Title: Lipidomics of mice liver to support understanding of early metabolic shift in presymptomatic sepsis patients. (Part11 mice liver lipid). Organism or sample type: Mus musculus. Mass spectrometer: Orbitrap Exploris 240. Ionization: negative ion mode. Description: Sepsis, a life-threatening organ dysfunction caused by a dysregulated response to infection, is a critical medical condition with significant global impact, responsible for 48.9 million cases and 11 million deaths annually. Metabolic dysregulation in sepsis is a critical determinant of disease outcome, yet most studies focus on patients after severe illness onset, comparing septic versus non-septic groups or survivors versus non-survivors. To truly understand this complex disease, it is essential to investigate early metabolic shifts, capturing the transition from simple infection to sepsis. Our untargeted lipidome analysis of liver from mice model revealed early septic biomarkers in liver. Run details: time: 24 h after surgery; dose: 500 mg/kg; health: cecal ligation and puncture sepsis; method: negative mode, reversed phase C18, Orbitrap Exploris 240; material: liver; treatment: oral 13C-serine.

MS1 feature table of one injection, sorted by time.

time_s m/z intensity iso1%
473 999.427 9.6e4 -
473 982.445 6.5e4 -
474 211.949 1.1e5 -
475 300.003 6.4e4 -
475 494.106 1.1e5 -
476 209.834 5.6e4 -
479 890.590 9.5e4 -
479 1069.066 7.5e4 -
479 372.901 2.0e5 -
479 1055.092 1.8e5 63
479 1037.090 1.2e5 -
479 1037.211 9.3e4 79
479 1070.063 9.0e4 -
479 1058.100 7.4e4 -
479 805.536 7.3e4 -
479 1134.149 5.9e4 -
480 1072.180 3.4e5 -
480 836.581 2.1e5 52
480 995.199 2.1e5 95
480 1089.184 1.2e5 79
480 224.027 1.2e5 -
480 1094.101 1.1e5 60
480 1054.098 1.0e5 -
480 1115.227 8.8e4 -
480 1034.164 8.0e4 83
480 1074.110 6.0e4 -
481 971.223 3.0e5 68
481 978.231 2.1e5 -
481 993.201 1.9e5 90
481 240.059 1.8e5 -
481 1065.212 1.8e5 84
481 434.872 1.4e5 -
481 241.056 1.4e5 -
481 248.900 1.4e5 -
481 570.846 1.2e5 -
481 1062.472 7.5e4 -
481 1063.125 7.3e4 -
481 1036.088 2.8e5 -
481 1090.104 2.1e5 88
481 1068.065 1.5e5 -
481 1077.112 1.4e5 -
481 1057.100 1.0e5 -
481 848.543 9.7e4 55
481 1102.132 9.6e4 -
481 1065.122 9.3e4 66
481 1064.125 8.6e4 -
481 1066.067 8.2e4 -
481 1101.134 8.1e4 -
481 995.128 7.7e4 63
481 1075.110 7.6e4 -
481 1177.159 7.6e4 89
481 1039.128 7.0e4 -
481 1071.065 6.6e4 59
481 1133.150 5.7e4 -
481 316.887 5.7e4 -
481 1029.099 5.7e4 -
482 387.097 2.2e5 27
482 1079.111 2.0e5 68
482 1179.159 1.0e5 63
482 824.481 9.6e4 58
482 507.121 8.0e4 45
482 982.533 7.8e4 85
482 1113.227 7.7e4 -
482 917.479 7.3e4 -
482 985.212 6.9e4 76
482 356.923 6.7e4 -
482 1073.114 6.6e4 -
482 976.233 6.6e4 -
482 579.070 5.9e4 -
482 969.491 5.8e4 -
483 297.047 2.4e5 27
483 977.230 2.3e5 -
483 1030.455 2.0e5 55
483 979.230 1.9e5 67
483 461.116 1.6e5 46
483 1063.227 1.1e5 105
483 952.438 1.1e5 -
483 1076.111 1.0e5 -
483 225.025 9.8e4 -
483 1160.412 8.7e4 61
483 669.119 8.2e4 -
483 1049.116 7.5e4 -
483 1020.432 6.1e4 -
483 835.520 6.1e4 -
483 1092.104 2.6e5 68
483 776.521 1.8e5 57
483 920.563 1.8e5 62
483 862.490 1.7e5 58
483 884.470 1.6e5 52
483 1078.111 1.5e5 -
483 1092.425 1.2e5 61
483 1100.132 9.5e4 -
483 1098.443 8.7e4 79
483 1038.130 7.2e4 -
483 978.441 6.4e4 81
483 968.424 6.4e4 -
483 1103.131 6.1e4 -
483 1222.383 5.7e4 -
484 840.575 2.6e5 -
484 1024.437 1.3e5 66
